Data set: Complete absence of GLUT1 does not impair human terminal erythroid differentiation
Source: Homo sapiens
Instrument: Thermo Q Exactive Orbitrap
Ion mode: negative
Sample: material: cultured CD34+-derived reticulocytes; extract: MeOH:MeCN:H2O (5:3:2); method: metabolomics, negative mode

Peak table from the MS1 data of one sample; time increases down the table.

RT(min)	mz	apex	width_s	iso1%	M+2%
2.62	718.4854	6.5e3	5	-	-
2.62	239.1281	4.5e3	6	-	-
2.62	301.2169	4.7e4	2	23	-
2.62	312.2986	2.5e4	4	-	-
2.62	550.3142	2.3e4	4	23	-
2.62	911.4557	2.1e4	22	-	-
2.62	778.5740	8.1e3	3	-	-
2.62	330.2909	7.9e3	12	-	-
2.63	297.2431	4.2e4	2	-	-
2.63	797.5334	1.7e4	3	69	-
2.63	341.1967	1.6e4	3	-	-
2.63	387.2026	1.5e4	2	-	-
2.63	341.2694	1.3e4	3	-	-
2.63	457.3169	8.2e3	2	-	-
2.63	221.0811	6.5e3	20	-	-
2.63	543.3241	2.7e4	2	-	-
2.63	583.5123	1.8e4	4	39	-
2.63	434.3175	1.4e4	2	-	-
2.63	570.3432	1.0e4	2	-	-
2.63	503.2084	7.4e3	17	-	-
2.63	472.2577	6.8e3	2	-	-
2.63	433.2629	5.3e3	4	-	-
2.65	161.9343	1.5e4	16	-	-
2.65	195.0441	1.2e4	12	-	-
2.65	705.4792	1.1e4	5	-	-
2.65	146.9645	9.3e3	4	-	-
2.65	126.9035	6.2e3	9	-	-
2.65	844.6059	5.9e3	3	-	-
2.65	159.1013	5.9e3	11	-	-
2.66	839.5630	1.9e4	9	-	-
2.66	337.3109	1.6e4	2	-	-
2.66	552.2018	1.0e4	6	-	-
2.66	151.0051	8.8e3	6	-	-
2.66	316.7785	7.3e3	10	-	-
2.66	173.1171	7.1e3	9	-	-
2.66	158.0809	6.9e3	7	-	-
2.66	154.9642	6.5e3	3	-	-
2.66	325.2747	6.3e3	4	-	-
2.66	139.0134	5.6e3	3	-	-
2.66	792.5307	5.5e3	7	-	-
2.66	367.2716	5.0e3	3	-	-
2.66	141.0906	4.0e3	3	-	-
2.66	298.0458	3.4e4	2	-	-
2.66	609.5276	3.4e4	2	43	-
2.66	74.9890	3.2e4	2	-	-
2.66	150.0077	1.3e4	2	-	-
2.66	598.1301	1.2e4	2	-	-
2.66	93.0173	1.1e4	2	-	-
2.66	595.8887	9.5e3	9	-	-
2.66	159.0286	7.8e3	37	-	-
2.66	255.1961	6.3e3	5	-	-
2.66	801.5028	5.5e3	3	-	-
2.67	299.0436	2.3e4	3	-	-
2.67	92.0200	1.3e4	3	-	-
2.67	718.9878	5.7e3	3	-	-
2.67	525.2000	5.6e3	3	-	-
2.68	535.3500	6.8e3	7	-	-
2.68	711.4467	2.6e4	2	-	-
2.68	863.5639	1.2e4	7	73	-
2.68	479.2970	8.8e3	4	-	-
2.68	378.2755	7.8e3	8	-	-
2.68	822.5743	7.8e3	9	-	-
2.68	819.5501	7.1e3	9	-	-
2.68	243.1596	5.7e3	14	-	-
2.69	92.9263	8.6e3	18	-	-
2.69	133.9902	6.4e3	4	-	-
2.69	411.1690	6.0e3	7	-	-
2.69	527.2526	5.9e3	7	-	-
2.69	495.2989	5.7e3	3	-	-
2.69	168.0290	5.0e3	4	-	-
2.70	330.2910	7.8e3	7	-	-
2.70	130.0494	4.7e3	3	-	-
2.70	299.2587	3.7e4	3	-	-
2.70	110.9741	6.4e3	6	-	-
2.70	199.8500	5.1e3	3	-	-
2.70	277.0508	4.8e3	2	-	-
2.71	641.5717	5.3e4	13	-	-
2.71	478.2932	2.9e4	5	-	-
2.71	838.4321	2.6e4	7	-	-
2.71	785.6690	2.0e4	12	-	-
2.71	722.4695	9.5e3	7	-	-
2.71	801.5029	9.1e3	5	-	-
2.71	862.5590	8.0e3	9	-	-
2.71	598.3700	7.5e3	8	-	-
2.71	170.0447	7.4e3	11	-	-
2.71	216.0540	6.8e3	11	-	-
2.71	144.9220	6.7e3	9	-	-
2.71	72.9914	6.4e3	12	-	-
2.71	854.5918	4.7e3	3	-	-
2.72	403.3244	5.1e4	75	-	-
2.72	838.5589	3.2e4	32	-	-
2.72	703.5972	3.2e4	12	31	-
2.72	690.5804	2.7e4	22	-	-
2.72	841.5778	9.4e3	7	-	-
2.72	759.6172	7.8e3	5	-	-
2.72	109.0391	5.4e3	5	-	-
2.72	227.1645	5.4e3	10	-	-
2.72	315.1447	4.6e3	2	-	-
2.72	741.4957	1.1e4	2	-	-
2.72	847.4429	1.0e4	4	67	-
2.72	159.0470	7.0e3	3	-	-
2.72	737.4947	6.6e3	6	-	-
2.72	817.5775	5.8e3	10	-	-
2.72	161.0991	4.6e3	3	-	-
2.73	378.3031	1.0e4	7	-	-
2.73	433.3318	8.7e3	2	-	-
2.74	617.4815	5.7e4	11	-	-
2.74	571.5121	5.4e4	2	44	-
2.74	535.4061	3.6e4	18	42	-
2.74	642.5746	3.5e4	7	-	-
2.74	701.5332	2.5e4	35	-	-
2.74	404.3277	1.8e4	21	-	-
2.74	409.2536	1.2e4	6	-	-
2.74	715.6098	1.2e4	6	-	-
2.74	761.5796	1.1e4	8	-	-
2.74	749.5232	9.7e3	4	-	-
2.74	619.4829	9.4e3	12	-	-
2.74	593.3919	8.9e3	13	-	-
2.74	199.0966	8.9e3	7	-	-
2.74	555.2659	8.1e3	5	-	-
2.74	569.3282	7.9e3	14	-	-
2.74	289.0866	7.9e3	12	-	-
2.74	722.9718	7.9e3	5	-	-
2.74	160.9418	7.6e3	3	-	-
2.74	152.0340	7.3e3	2	-	-
2.74	168.0290	7.2e3	4	-	-
2.74	182.9875	7.1e3	14	-	-
2.74	815.5622	6.2e3	6	-	-
2.74	159.9178	5.9e3	7	-	-
2.74	345.2825	5.8e3	3	-	-
2.74	150.0005	1.2e4	9	-	-
2.74	118.0283	5.6e3	5	-	-
2.74	257.1026	5.4e3	6	-	-
2.74	307.1939	4.9e3	4	-	-
2.74	163.0388	4.5e3	4	-	-
2.74	158.0810	4.1e3	3	-	-
2.75	379.2964	5.1e3	9	-	-
2.75	146.9645	4.8e3	3	-	-
2.75	183.0036	4.8e3	4	-	-
2.76	437.3268	2.2e4	2	-	-
2.76	393.3009	2.0e4	2	-	-
2.76	392.3196	8.4e3	10	-	-
2.76	273.1340	5.9e3	9	-	-
2.76	771.5730	5.6e3	7	-	-
2.76	530.3245	2.4e4	4	-	-
2.76	125.0229	1.5e4	3	-	-
2.76	135.0491	1.1e4	10	-	-
2.76	549.3826	7.1e3	7	-	-
2.76	144.9220	6.6e3	4	-	-
2.76	159.1013	5.7e3	8	-	-
2.76	141.0906	5.0e3	7	-	-
2.77	227.0918	4.4e3	4	-	-
2.78	381.3371	1.1e4	3	-	-
2.78	205.1590	5.5e3	8	-	-
2.78	112.0388	4.8e3	6	-	-
2.78	774.5361	2.7e4	5	-	-
2.78	508.1916	1.8e4	5	-	-
2.78	558.3190	1.6e4	3	-	-
2.78	530.1394	1.5e4	15	-	-
2.78	651.2871	1.3e4	2	-	-
2.78	672.9559	1.3e4	12	-	-
2.78	138.8944	1.1e4	11	-	-
2.78	696.9566	1.1e4	13	-	-
2.78	722.9723	1.1e4	3	-	-
2.78	387.2932	9.1e3	16	-	-
2.78	663.4876	8.1e3	9	-	-
2.78	433.2627	7.4e3	2	-	-
2.78	507.1209	7.3e3	6	-	-
2.78	355.2853	7.2e3	3	-	-
2.78	824.5443	6.8e3	3	-	-
2.78	83.9292	6.2e3	4	-	-
2.78	181.0243	6.1e3	7	-	-
2.78	163.0599	5.7e3	4	-	-
2.78	187.0601	4.3e3	2	-	-
2.79	169.0646	8.3e3	10	-	-
2.80	240.0635	9.9e3	9	-	-
2.80	136.0389	6.2e3	3	-	-
2.81	773.5333	4.0e4	5	-	-
2.81	741.4957	1.9e4	7	66	-
2.81	431.2174	1.5e4	4	-	-
2.81	363.3268	1.3e4	4	-	-
2.81	873.4580	1.0e4	6	-	-
2.81	432.2135	7.9e3	4	-	-
2.81	915.5953	7.3e3	10	-	-
2.81	616.3590	6.1e3	6	-	-
2.81	255.1962	5.6e3	9	-	-
2.81	474.2214	5.3e3	5	-	-
2.81	794.5396	4.5e3	4	-	-
2.81	507.1900	4.3e4	6	-	-
2.81	529.1379	2.8e4	9	-	-
2.81	737.4954	8.2e3	4	-	-
2.81	596.1206	7.7e3	25	-	-
2.81	535.3508	5.7e3	9	-	-
2.81	639.1272	5.1e3	6	-	-
2.82	407.3162	2.6e4	2	-	-
2.82	436.2825	2.1e4	7	33	-
2.82	192.9256	1.5e4	6	-	-
2.82	119.8983	5.7e3	3	-	-
2.82	90.0081	5.6e3	2	-	-
2.83	844.4794	7.5e3	6	-	-
2.83	158.9106	7.1e3	6	-	-
2.83	279.1631	6.3e3	6	-	-
2.83	399.2507	5.1e3	4	-	-
2.83	457.2577	4.8e3	5	-	-
2.83	127.0749	4.0e3	4	-	-
2.83	614.3579	3.4e4	9	-	-
2.83	607.2576	7.4e3	5	-	-
2.83	409.2713	5.8e3	6	-	-
2.84	195.9048	5.9e4	5	-	-
2.84	118.8981	5.1e4	7	-	-
2.84	483.2777	2.4e4	6	34	-
2.84	120.8952	2.3e4	7	-	-
2.84	529.2794	2.0e4	5	-	-
2.84	192.9103	1.8e4	5	-	-
2.84	196.9017	1.6e4	6	-	-
2.84	573.3098	1.2e4	11	-	-
2.84	234.8193	1.1e4	9	-	-
2.84	199.8500	1.0e4	6	-	-
2.84	176.8941	9.4e3	5	-	-
2.84	288.0723	8.8e3	7	-	-
2.84	339.0026	8.7e3	7	-	-
2.84	647.3054	7.5e3	3	-	-
2.84	552.1990	7.3e3	7	-	-
2.84	294.8307	6.4e3	9	-	-
2.84	665.3163	6.4e3	4	-	-
2.84	421.2262	4.7e3	4	-	-
2.85	152.8852	3.9e4	7	-	-
2.85	91.0203	3.6e4	2	-	-
2.85	151.8884	1.7e4	5	-	-
2.85	895.5123	1.1e4	2	-	-
2.85	154.9642	8.6e3	16	-	-
2.85	148.8938	6.9e3	5	-	-
2.85	355.2851	1.6e4	2	-	-
2.85	864.4478	1.4e4	6	52	-
2.85	367.2434	6.1e3	4	-	-
2.85	225.1489	5.6e3	4	-	-
2.85	702.5402	5.6e3	3	-	-
2.86	680.5492	5.0e4	6	-	-
2.86	585.1975	2.1e4	5	41	-
2.86	743.5006	6.2e3	4	-	-
2.86	118.0283	5.9e3	5	-	-
2.87	481.3318	2.7e4	2	-	-
2.87	799.5497	2.3e4	4	52	-
2.87	839.4347	1.2e4	7	-	-
2.87	551.1972	1.1e4	12	-	-
2.87	261.0251	8.6e3	5	-	-
2.87	530.2820	7.9e3	7	-	-
2.87	236.0956	7.0e3	7	-	-
2.87	79.9558	6.9e3	3	-	-
2.87	239.1282	6.3e3	12	-	-
2.87	113.0228	6.1e3	7	-	-
2.87	109.0392	5.9e3	6	-	-
2.87	168.0290	5.3e3	6	-	-
2.87	767.5279	5.1e3	5	-	-
2.87	138.8886	4.6e4	14	-	-
2.87	341.2693	2.3e4	2	-	-
2.87	159.1013	6.8e3	3	-	-
2.87	221.0663	4.9e3	5	-	-
2.87	165.9337	4.8e3	2	-	-
2.87	124.0389	4.7e3	4	-	-
2.88	427.2182	2.4e4	9	-	-
2.88	441.2626	1.8e4	10	-	-
2.89	187.0965	5.3e4	4	10	-
2.89	399.3223	3.6e4	2	-	-
2.89	462.2986	3.0e4	8	-	-
2.89	474.2220	5.8e3	4	-	-
2.89	83.9292	5.5e3	3	-	-
2.89	207.1382	4.4e3	4	-	-
2.89	113.9247	4.2e3	3	-	-
2.90	239.0928	8.3e3	5	-	-
2.90	159.9178	7.0e3	3	-	-
2.90	88.0387	5.5e3	5	-	-
2.91	499.2911	1.9e4	2	-	-
2.91	242.1757	1.9e4	3	-	-
2.91	535.2680	9.7e3	2	-	-
2.91	378.3034	8.7e3	4	-	-
2.92	463.3017	8.2e3	6	-	-
2.92	805.5775	6.7e3	9	-	-
2.92	361.2776	4.9e3	2	-	-
2.92	822.5754	7.0e3	2	-	-
2.92	141.9223	6.5e3	14	-	-
2.92	794.5414	6.5e3	2	-	-
2.93	712.9858	3.4e4	3	-	-
2.93	199.0965	9.8e3	14	-	-
2.93	135.0435	9.3e3	42	-	-
2.93	687.4725	8.2e3	3	-	-
2.93	507.1206	7.8e3	8	-	-
2.93	90.0261	7.0e3	7	-	-
2.93	127.0386	6.5e3	22	-	-
2.93	68.0125	6.3e3	7	-	-
2.94	723.4770	5.8e4	4	-	-
2.94	684.4547	4.2e4	5	81	-
2.94	705.4793	1.9e4	3	-	-
2.94	595.3877	1.8e4	6	79	-
2.94	785.6695	1.5e4	6	73	-
2.94	718.4862	1.4e4	9	-	-
2.94	863.4352	1.3e4	14	-	-
2.94	547.4213	1.3e4	7	-	-
2.94	722.4697	1.3e4	5	-	-
2.94	613.5586	1.1e4	14	-	-
2.94	785.5061	9.7e3	6	-	-
2.94	299.2588	8.7e3	43	-	-
2.94	704.5972	8.4e3	20	-	-
2.94	784.5126	7.3e3	14	-	-
2.94	327.1801	7.2e3	11	-	-
2.94	593.3923	7.1e3	6	-	-
2.94	704.4707	7.0e3	3	-	-
2.94	243.1596	7.0e3	14	-	-
2.94	863.5628	5.9e3	2	-	-
2.94	844.4800	5.5e3	3	-	-
2.94	240.0811	5.4e3	4	-	-
2.94	125.0956	4.9e3	4	-	-
2.94	417.3402	4.4e4	6	35	-
2.94	118.9312	4.1e4	7	-	-
2.94	323.2201	4.0e4	2	-	-
2.94	511.4726	3.7e4	1	-	-
2.94	686.9692	2.4e4	3	-	-
2.94	897.8120	2.3e4	2	64	-
2.94	561.4369	2.1e4	2	42	-
2.94	671.4460	2.0e4	5	73	-
2.94	183.0440	2.0e4	50	-	-
2.94	313.1913	1.7e4	3	-	-
2.94	337.2359	1.6e4	2	-	-
2.94	790.5958	1.5e4	4	-	-
2.94	745.1376	1.0e4	8	-	-
2.94	127.0749	8.4e3	3	-	-
2.94	98.9703	8.0e3	7	-	-
2.94	150.9875	7.2e3	6	-	-
2.94	790.5576	7.1e3	6	-	-
2.94	243.1233	6.5e3	4	-	-
2.94	267.1432	6.2e3	11	-	-
2.94	639.1275	6.1e3	3	-	-
2.94	801.5021	5.9e3	2	-	-
2.94	771.5726	5.7e3	3	-	-
2.95	495.3169	1.2e4	2	-	-
2.95	789.5865	6.7e3	2	-	-
2.95	240.0637	5.7e3	3	-	-
2.95	229.1076	7.6e3	6	-	-
2.96	239.1283	9.4e3	10	-	-
2.96	211.1331	6.7e3	19	-	-
2.96	273.1342	6.7e3	7	-	-
2.97	331.2640	6.2e4	2	32	-
2.97	168.9982	8.0e3	6	-	-
2.97	113.0229	5.3e3	2	-	-
2.97	723.9800	5.0e4	6	-	-
2.97	473.2196	2.2e4	5	-	-
2.97	690.5807	2.1e4	15	-	-
2.97	768.5547	1.4e4	3	-	-
2.97	746.5613	1.1e4	6	-	-
2.97	525.3097	1.0e4	22	-	-
2.97	171.0651	9.7e3	8	-	-
2.97	79.9558	8.7e3	10	-	-
2.97	173.1171	8.5e3	15	-	-
2.97	793.5345	8.5e3	5	-	-
2.97	611.3285	8.1e3	10	-	-
2.97	168.0290	7.8e3	4	-	-
2.97	224.0316	7.3e3	4	-	-
2.97	715.6096	6.6e3	10	-	-
2.97	221.0661	5.4e3	4	-	-
2.97	112.9976	5.3e3	4	-	-
2.98	788.5195	2.4e4	15	-	-
2.98	692.9719	1.4e4	4	-	-
2.98	166.0133	1.1e4	18	-	-
2.98	683.4474	1.1e4	7	-	-
2.98	475.3913	9.7e3	2	-	-
2.98	185.1536	8.7e3	22	-	-
2.98	327.2536	7.6e3	2	-	-
2.98	527.4097	7.6e3	4	-	-
2.98	257.1026	6.9e3	8	-	-
2.98	236.0956	6.6e3	7	-	-
2.98	598.3700	6.6e3	8	-	-
2.98	462.1161	6.2e3	11	-	-
2.98	796.5123	5.4e3	2	-	-
2.99	181.0243	4.7e3	3	-	-
3.00	207.1050	1.1e4	21	-	-
3.00	238.9122	8.2e3	7	-	-
3.00	241.1076	7.1e3	21	-	-
3.00	776.5444	6.6e3	7	-	-
3.00	139.0134	6.4e3	19	-	-
3.00	199.8500	5.5e3	2	-	-
3.00	229.1075	5.4e3	2	-	-
3.00	227.0142	5.0e3	2	-	-
3.01	437.2543	2.6e4	2	-	-
3.01	199.1149	2.4e4	2	-	-
3.01	131.9888	1.6e4	39	-	-
3.01	255.1417	1.2e4	2	-	-
3.01	702.5416	7.9e3	6	-	-
3.01	313.1647	7.4e3	7	-	-
3.01	239.0930	7.2e3	9	-	-
3.01	145.0492	7.1e3	2	-	-
3.01	96.0074	7.0e3	9	-	-
3.01	88.0387	5.7e3	8	-	-
3.01	363.1846	5.6e3	4	-	-
3.01	112.0387	4.4e3	2	-	-
3.02	68.0125	6.2e3	2	-	-
3.02	118.0283	5.3e3	5	-	-
3.02	351.0722	5.0e3	3	-	-
3.03	125.8984	9.4e3	21	-	-
3.04	367.3577	4.5e4	6	29	-
3.04	330.2910	8.3e3	22	-	-
